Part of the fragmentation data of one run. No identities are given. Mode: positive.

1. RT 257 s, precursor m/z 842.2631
177.112 1000
133.087 902
89.060 804
221.139 742
168.108 606
199.125 565
87.047 429
146.096 304
102.068 274
134.090 269

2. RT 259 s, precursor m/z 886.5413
89.060 1000
133.088 624
177.110 363
221.140 297
190.122 214
265.167 198
117.093 185
87.042 175
814.482 162
283.172 139

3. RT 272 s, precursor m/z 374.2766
355.263 1000
356.267 297
374.278 105
239.181 84
199.148 73
145.102 70
337.256 67
254.202 62
213.165 61
245.154 56

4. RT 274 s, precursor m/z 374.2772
355.263 1000
356.268 290
245.153 131
213.164 101
374.282 98
239.181 87
254.204 73
337.249 60
159.117 58
357.270 42

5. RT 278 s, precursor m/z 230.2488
230.252 1000
195.115 93
175.116 85
201.002 79
212.237 76
85.029 73
205.132 68
221.061 59
167.921 56
189.966 56

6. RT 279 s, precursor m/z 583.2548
583.251 1000
297.127 237
298.127 195
463.204 155
146.093 146
520.122 130
265.162 125
237.102 123
134.092 121
462.194 109

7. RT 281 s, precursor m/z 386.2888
386.285 1000
369.232 127
362.993 104
104.070 98
356.135 98
254.160 92
85.065 89
297.182 89
328.118 89
331.008 89

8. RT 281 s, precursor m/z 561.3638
561.362 1000
198.994 86
388.199 86
255.211 84
283.108 84
515.589 82
526.725 82
537.230 79
84.079 77
80.056 74

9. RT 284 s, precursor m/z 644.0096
644.010 1000
337.101 146
629.862 130
356.035 120
135.047 117
226.864 117
305.081 117
640.976 114
221.125 110
641.296 110

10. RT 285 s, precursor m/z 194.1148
194.118 1000
135.041 194
107.024 91
169.922 85
149.126 83
151.070 80
188.965 80
139.015 77
99.986 74
171.067 74

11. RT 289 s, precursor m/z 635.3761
635.369 1000
459.344 706
460.352 295
199.022 176
362.034 113
478.366 113
164.933 107
592.177 107
202.073 103
217.034 103

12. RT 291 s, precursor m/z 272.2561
254.248 1000
272.258 349
255.252 118
190.066 93
256.171 88
220.935 81
88.076 79
232.932 79
93.081 74
114.948 74

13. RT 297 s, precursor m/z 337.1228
335.215 1000
202.026 423
316.993 382
146.995 361
271.052 350
315.708 340
188.961 309
325.939 309
292.026 299
314.159 299

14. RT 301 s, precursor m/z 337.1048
337.104 1000
275.970 57
295.010 55
296.163 53
267.072 52
271.966 52
225.937 50
161.001 48
137.094 46
140.071 46

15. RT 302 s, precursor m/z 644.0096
644.012 1000
450.329 145
336.958 111
552.160 111
259.119 105
504.577 99
179.099 96
532.503 90
276.028 87
300.103 87

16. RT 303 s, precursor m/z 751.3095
437.195 1000
438.203 399
743.346 104
699.749 76
156.987 71
299.139 69
288.926 67
623.802 64
209.089 59
439.197 59

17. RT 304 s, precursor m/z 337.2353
337.235 1000
273.082 193
132.965 127
247.137 117
262.146 117
304.239 112
192.102 107
269.118 107
158.993 102
144.981 96

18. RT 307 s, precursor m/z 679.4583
679.461 1000
89.059 75
677.282 44
677.620 40
188.064 33
265.008 31
656.347 31
146.101 29
198.034 29
623.931 29

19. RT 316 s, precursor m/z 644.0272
337.110 1000
559.193 842
541.508 816
375.964 789
560.483 763
363.882 737
532.535 737
615.198 737
230.137 710
340.864 710

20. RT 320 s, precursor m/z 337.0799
185.109 1000
178.024 957
316.101 718
335.223 674
203.016 630
158.998 587
251.262 587
265.113 587
306.057 565
319.280 544

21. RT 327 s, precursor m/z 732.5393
732.541 1000
715.510 706
669.564 471
274.101 400
730.432 388
407.280 376
664.847 341
337.014 329
446.196 329
626.976 329

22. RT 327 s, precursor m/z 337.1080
337.104 1000
254.944 94
325.102 60
267.053 43
314.137 35
307.018 34
231.145 33
176.896 30
280.103 28
311.186 28

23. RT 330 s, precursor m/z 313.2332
313.237 1000
149.063 370
280.278 126
207.057 109
140.996 95
269.068 95
116.067 92
214.012 92
237.109 92
266.915 83

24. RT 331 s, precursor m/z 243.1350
243.139 1000
204.982 97
183.002 76
145.047 61
167.069 61
226.177 61
177.119 59
139.002 55
105.034 51
219.149 51

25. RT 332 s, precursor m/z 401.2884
401.286 1000
367.001 181
303.201 135
314.952 132
346.319 126
390.954 106
243.918 100
388.994 94
304.968 90
99.035 87

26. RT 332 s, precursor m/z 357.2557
357.259 1000
337.228 81
355.282 77
85.029 63
196.083 63
207.140 61
325.024 61
241.043 59
312.091 59
90.979 56

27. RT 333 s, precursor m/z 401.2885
401.286 1000
133.968 239
367.001 214
359.169 168
347.006 121
377.188 115
233.075 99
247.114 91
285.823 91
194.017 85

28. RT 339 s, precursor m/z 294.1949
294.194 1000
275.155 335
212.115 217
203.111 205
239.132 133
224.128 118
85.102 115
95.084 110
149.012 100
276.155 97

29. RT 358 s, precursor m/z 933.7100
355.216 1000
635.457 718
337.206 484
636.459 317
356.217 181
338.209 89
373.226 81
319.194 76
261.102 71
637.463 65

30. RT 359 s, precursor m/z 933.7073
635.458 1000
355.215 663
337.207 431
636.459 354
637.463 121
356.219 119
338.212 85
261.101 68
373.223 60
343.222 54

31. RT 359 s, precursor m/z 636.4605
355.215 1000
337.206 729
636.462 297
338.209 244
356.221 244
243.090 197
261.102 159
373.226 94
319.197 90
343.219 72

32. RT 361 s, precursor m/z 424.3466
424.341 1000
85.027 233
252.268 96
310.359 79
355.213 77
284.185 75
122.106 66
339.204 60
123.081 58
83.088 56

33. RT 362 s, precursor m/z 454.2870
313.272 1000
314.275 301
436.286 255
454.289 245
216.063 193
393.233 117
263.128 115
415.005 101
282.276 89
415.054 89

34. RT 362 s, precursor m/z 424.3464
424.342 1000
85.029 123
421.238 105
422.333 100
135.110 90
323.076 86
307.919 72
279.280 66
183.955 62
248.146 62

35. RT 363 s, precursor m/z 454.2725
313.275 1000
436.277 225
282.280 201
314.280 192
127.154 129
285.005 110
452.282 104
417.274 99
414.322 93
260.063 91

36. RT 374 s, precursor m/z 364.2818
364.283 1000
244.249 97
245.242 95
353.125 71
318.313 68
307.147 66
125.094 63
277.128 61
298.109 61
246.990 58

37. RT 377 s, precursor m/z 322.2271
322.227 1000
217.128 990
112.029 462
149.012 296
303.183 278
223.047 208
130.999 169
285.239 166
304.190 146
211.204 135

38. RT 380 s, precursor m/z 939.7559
639.490 1000
357.232 425
640.492 379
339.221 287
375.244 196
345.239 121
641.492 96
358.234 69
340.225 65
321.212 56

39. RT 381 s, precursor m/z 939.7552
639.487 1000
357.232 710
339.221 595
641.470 540
640.490 272
375.242 236
642.467 175
358.231 93
340.222 89
321.212 86

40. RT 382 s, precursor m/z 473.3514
322.227 1000
322.730 373
303.184 219
473.345 179
323.231 92
217.126 77
359.213 67
112.029 65
331.231 63
149.013 49

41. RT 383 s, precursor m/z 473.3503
322.227 1000
322.729 582
473.346 383
303.184 247
223.049 138
359.212 125
217.129 121
323.230 63
85.032 58
331.234 55

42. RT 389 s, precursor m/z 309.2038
309.205 1000
307.166 253
307.278 128
307.306 115
77.006 108
228.084 94
247.154 90
154.945 87
206.010 83
242.901 83

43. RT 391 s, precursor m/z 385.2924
385.292 1000
172.957 150
324.323 118
169.082 105
208.944 105
111.109 83
147.073 83
332.236 80
342.968 80
177.088 77

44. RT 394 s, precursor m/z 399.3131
399.308 1000
85.030 376
125.961 82
149.097 67
125.037 63
190.021 63
117.072 60
312.215 60
195.974 58
174.139 56

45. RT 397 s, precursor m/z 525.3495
525.353 1000
341.304 275
184.071 222
125.002 94
86.098 89
421.273 74
422.333 74
379.443 60
155.018 57
522.853 57

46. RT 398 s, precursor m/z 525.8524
525.858 1000
184.073 266
341.312 231
353.312 163
98.984 128
340.285 128
523.365 111
142.022 109
339.300 109
353.200 109

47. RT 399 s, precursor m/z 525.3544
525.350 1000
341.306 439
339.288 198
522.355 134
155.007 129
133.086 119
342.308 114
523.287 109
88.038 102
422.240 89

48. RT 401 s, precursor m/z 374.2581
374.260 1000
337.206 299
263.239 190
149.011 185
338.206 108
257.096 78
243.144 74
353.264 74
130.999 70
85.027 64

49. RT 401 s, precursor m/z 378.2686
287.233 1000
269.225 651
163.112 426
195.123 396
203.181 385
185.133 314
128.957 243
288.236 213
378.263 213
177.166 207

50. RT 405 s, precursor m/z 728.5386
377.267 1000
374.259 257
378.270 161
551.400 125
374.761 120
551.901 105
337.206 54
552.403 48
375.262 34
206.124 15

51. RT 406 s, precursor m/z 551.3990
374.259 1000
374.763 630
337.205 345
375.260 202
197.124 135
338.208 89
355.217 78
149.010 77
376.264 67
346.254 65

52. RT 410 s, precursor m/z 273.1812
273.179 1000
271.318 108
230.215 107
231.229 84
248.232 71
89.063 59
105.066 49
249.231 47
177.103 41
190.130 37

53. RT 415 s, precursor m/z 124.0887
124.088 1000
113.968 38
83.062 35
84.959 28

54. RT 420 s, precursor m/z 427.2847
427.281 1000
85.029 219
80.949 162
291.174 129
425.161 129
367.138 114
144.109 105
407.187 99
424.320 99
324.343 96

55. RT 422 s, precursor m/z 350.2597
350.259 1000
331.215 336
239.238 272
313.276 254
231.142 128
314.277 105
331.292 94
131.005 73
81.069 72
332.217 66

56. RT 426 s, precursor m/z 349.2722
349.273 1000
288.244 51
165.117 41
339.226 40
92.062 32
305.287 32
346.788 32
257.237 31
109.102 28
331.287 26

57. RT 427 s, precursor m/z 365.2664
365.265 1000
337.204 145
303.231 78
278.890 66
90.980 64
318.165 57
355.213 57
293.139 53
306.217 51
295.111 47

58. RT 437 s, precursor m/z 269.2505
97.100 1000
251.203 854
251.236 673
151.148 636
139.111 527
141.158 527
153.164 527
109.093 436
199.176 436
81.070 418

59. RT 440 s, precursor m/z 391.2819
391.285 1000
294.092 90
353.246 69
107.088 67
348.430 65
174.986 62
195.009 62
133.081 56
375.954 56
333.173 53

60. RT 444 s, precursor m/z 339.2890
339.287 1000
337.107 490
337.273 115
263.239 36
236.210 32
303.312 32
213.114 21
280.098 21
125.096 19
270.315 19

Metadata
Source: Homo sapiens
Instrument: impact
Method: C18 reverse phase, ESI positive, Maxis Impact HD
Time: day 2
Material: feces
Clinical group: healthy
Extract: ethanol-water (9:1)
Data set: Malawi Legume Study
Tags: Stool, metabolomics
